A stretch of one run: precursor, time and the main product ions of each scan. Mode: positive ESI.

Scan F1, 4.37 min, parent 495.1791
265.0834 (100), 267.1005 (74), 251.0715 (17), 252.0746 (16)
266.0901 (13), 269.0788 (9), 259.0931 (7), 275.0752 (6)
394.0901 (6), 243.0645 (6), 268.0992 (6), 283.1172 (5)
372.0978 (5), 169.0380 (5)

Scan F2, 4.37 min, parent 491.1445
265.0835 (100), 251.0677 (62), 259.0975 (42), 260.0987 (34)
272.0661 (20), 266.0838 (19), 386.1145 (16), 189.0550 (16)
378.0999 (15), 267.0974 (15), 230.0855 (12), 229.0859 (11)
245.1170 (11), 227.0685 (10)

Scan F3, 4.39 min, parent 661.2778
403.1829 (100), 335.1354 (54), 334.1158 (35), 243.1700 (32)
269.1035 (30), 411.1880 (28), 362.9872 (25), 281.0554 (24)
161.1341 (22), 280.0390 (21), 315.0566 (21), 337.1029 (21)
349.1421 (21), 291.0037 (20)

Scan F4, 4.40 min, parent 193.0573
170.0410 (100), 161.0350 (76), 152.0324 (52), 193.0571 (49)
179.0477 (45), 143.0262 (32), 134.0219 (26), 135.0433 (23)
152.1510 (23), 160.0103 (21), 187.0746 (20), 99.0408 (19)
138.0959 (18), 175.0417 (17)

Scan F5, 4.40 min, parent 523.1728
265.0838 (100), 281.0793 (79), 267.0985 (27), 266.0860 (23)
411.1370 (15), 405.1167 (14), 282.0779 (12), 229.0840 (12)
315.1082 (10), 265.0506 (9), 268.0994 (9), 141.0272 (9)
163.1491 (9), 401.1168 (8)

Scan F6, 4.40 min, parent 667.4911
345.2378 (100), 349.1420 (55), 243.1696 (39), 350.1599 (17)
330.1087 (11), 386.1039 (10), 125.0603 (10), 327.1525 (9)
213.0434 (8), 183.0989 (8), 297.0473 (8), 82.0378 (7)
346.2527 (7), 435.1383 (7)

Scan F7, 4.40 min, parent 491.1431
265.0860 (100), 259.0970 (76), 386.1142 (35), 260.0973 (26)
267.1005 (18), 229.0463 (16), 266.0822 (16), 243.1050 (14)
231.0625 (14), 175.0395 (13), 229.0801 (13), 387.1175 (11)
491.1378 (11), 244.0699 (11)

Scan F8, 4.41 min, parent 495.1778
265.0854 (100), 267.1008 (71), 251.0673 (31), 269.0792 (12)
386.1065 (9), 269.1052 (9), 266.0900 (9), 268.1037 (8)
387.1166 (7), 229.0394 (6), 394.1280 (5), 169.0889 (5)
235.1366 (5), 255.1427 (5)

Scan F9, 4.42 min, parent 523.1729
265.0841 (100), 267.0993 (46), 281.0814 (45), 266.0914 (8)
264.1107 (6), 99.9841 (5), 299.0952 (5), 405.1249 (5)
411.1438 (5), 410.1197 (4), 263.1300 (4), 282.0821 (4)
416.1182 (4), 268.1096 (4)

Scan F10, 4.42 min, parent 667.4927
345.2406 (100), 349.1436 (79), 243.1696 (45), 346.2398 (23)
125.0561 (20), 163.1445 (13), 657.2140 (11), 261.1824 (9)
239.0930 (8), 272.0676 (8), 350.1467 (8), 203.1738 (8)
627.1980 (7), 387.1034 (6)

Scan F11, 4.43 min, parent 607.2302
349.1410 (100), 350.1445 (26), 345.2424 (10), 346.2460 (8)
386.1136 (6), 81.0318 (5), 491.1385 (4), 351.1438 (4)
281.0816 (4)

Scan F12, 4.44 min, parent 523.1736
265.0847 (100), 281.0776 (50), 267.0970 (28), 266.0902 (19)
266.0629 (10), 425.1223 (8), 265.0491 (8), 386.1104 (7)
353.3376 (7), 521.1288 (7), 268.0993 (6), 163.1612 (6)
245.1051 (6), 498.4980 (6)

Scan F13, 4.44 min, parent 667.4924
345.2380 (100), 349.1411 (80), 81.0312 (41), 243.1745 (35)
125.0575 (34), 346.2447 (27), 107.0827 (20), 401.1115 (17)
315.1022 (16), 441.1157 (15), 400.0949 (14), 367.0743 (14)
426.7844 (14), 350.1092 (12)

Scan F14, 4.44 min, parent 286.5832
229.0838 (100), 266.0712 (62), 275.0806 (40), 283.0896 (22)
230.0892 (17), 257.1284 (16), 213.0542 (15), 101.0617 (14)
235.0800 (13), 261.1542 (12), 162.0489 (11), 211.0742 (11)
239.1828 (11), 125.0366 (10)

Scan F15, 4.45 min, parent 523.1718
265.0838 (100), 281.0785 (60), 267.0976 (34), 299.0920 (13)
411.1364 (12), 259.0950 (11), 282.0798 (11), 244.1015 (8)
266.0856 (8), 229.0866 (7), 245.1130 (7), 370.1304 (7)
257.0118 (7), 283.0896 (7)

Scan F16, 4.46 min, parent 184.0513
170.0409 (100), 179.0434 (82), 141.9577 (58), 161.0370 (47)
155.0845 (42), 113.9618 (37), 152.0320 (30), 95.0838 (29)
115.0535 (29), 161.9747 (26), 173.0522 (24), 137.9620 (23)
142.0281 (23), 167.0873 (23)

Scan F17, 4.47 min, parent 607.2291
349.1411 (100), 350.1444 (28), 346.2439 (11), 345.2389 (10)
281.0770 (8), 386.1096 (5), 81.0293 (4), 243.1707 (3)

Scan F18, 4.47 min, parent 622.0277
622.0266 (100), 540.0084 (13), 395.1131 (9), 356.0588 (8)
281.0712 (8), 401.0982 (7), 309.9557 (7), 295.1452 (7)
392.1241 (7), 457.9745 (6), 285.0409 (6), 401.1282 (6)
405.1440 (6), 362.2367 (6)

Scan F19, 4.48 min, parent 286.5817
229.0834 (100), 266.0704 (60), 275.0775 (46), 175.0359 (28)
209.0176 (27), 273.0611 (24), 189.0434 (18), 124.9821 (18)
183.1041 (18), 175.0067 (18), 245.1152 (17), 188.0384 (15)
265.0487 (15), 111.0096 (14)

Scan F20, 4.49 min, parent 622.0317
622.0259 (100), 401.1166 (25), 506.1515 (17), 281.0715 (13)
263.0652 (8), 506.6563 (8), 333.0664 (7), 229.0964 (6)
135.0035 (6), 333.2360 (6), 540.0061 (5), 290.0858 (5)
413.0676 (5), 287.0723 (5)

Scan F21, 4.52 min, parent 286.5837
275.0759 (100), 266.0691 (73), 229.0867 (60), 259.0626 (35)
213.0471 (30), 175.0355 (24), 123.0571 (20), 182.0336 (19)
284.0883 (18), 184.9888 (16), 257.0649 (16), 129.0249 (16)
161.0258 (15), 197.0566 (15)

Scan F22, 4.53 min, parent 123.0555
123.0537 (100), 113.9644 (27), 115.9448 (19), 94.0723 (16)
109.9467 (15), 88.0210 (13), 80.0491 (12), 99.9470 (11)

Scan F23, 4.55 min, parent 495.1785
265.0835 (100), 267.0978 (50), 251.0663 (22), 268.0977 (12)
372.1034 (10), 235.0901 (9), 259.0967 (9), 266.0840 (9)
252.0313 (7), 395.1066 (7), 379.0995 (6), 105.0709 (6)
273.0733 (6), 292.0862 (6)

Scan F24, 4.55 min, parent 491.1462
265.0856 (100), 260.0985 (52), 259.0942 (34), 251.0691 (31)
229.0884 (24), 387.1191 (22), 386.1116 (18), 281.0759 (17)
272.0677 (15), 257.0623 (15), 230.0914 (14), 243.0650 (12)
395.1149 (11), 371.1062 (11)

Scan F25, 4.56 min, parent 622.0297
622.0289 (100), 303.1952 (12), 190.9147 (8), 269.0929 (8)
347.9629 (8), 540.0225 (8), 400.2199 (8), 257.1639 (7)
386.1066 (7), 132.9910 (7), 183.0816 (7), 287.0739 (7)
382.1391 (7), 507.1550 (7)

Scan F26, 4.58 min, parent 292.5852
251.0696 (100), 269.0799 (18), 252.0715 (11), 290.0814 (5)
270.0695 (3), 198.0546 (3), 253.1209 (3)

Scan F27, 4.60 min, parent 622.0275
622.0286 (100), 506.1545 (16), 361.2264 (11), 540.0140 (11)
247.9347 (10), 387.1122 (10), 393.9688 (9), 272.0720 (8)
303.1975 (8), 410.1241 (7), 362.2589 (6), 245.0149 (5)
331.9623 (5), 195.1094 (5)

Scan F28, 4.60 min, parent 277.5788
275.0793 (100), 259.0909 (51), 229.0833 (30), 273.0809 (26)
212.9426 (25), 170.0663 (20), 211.0715 (19), 181.1208 (18)
95.0679 (17), 168.0531 (17), 248.0632 (17), 244.1035 (16)
203.0092 (16), 269.0735 (15)

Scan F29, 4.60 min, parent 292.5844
251.0690 (100), 269.0827 (16), 252.0713 (11), 272.0703 (5)
270.0821 (5), 273.0730 (3)

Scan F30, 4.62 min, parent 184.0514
141.9580 (100), 161.0376 (72), 97.9676 (46), 159.9728 (46)
170.0377 (41), 173.0508 (38), 113.9684 (38), 182.0532 (30)
175.1944 (24), 182.2362 (21), 141.9385 (20), 156.0874 (20)
168.0482 (19), 157.1346 (19)

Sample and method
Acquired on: maXis 4G
Method: maXis 4G LC-MS
Run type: blank
Title: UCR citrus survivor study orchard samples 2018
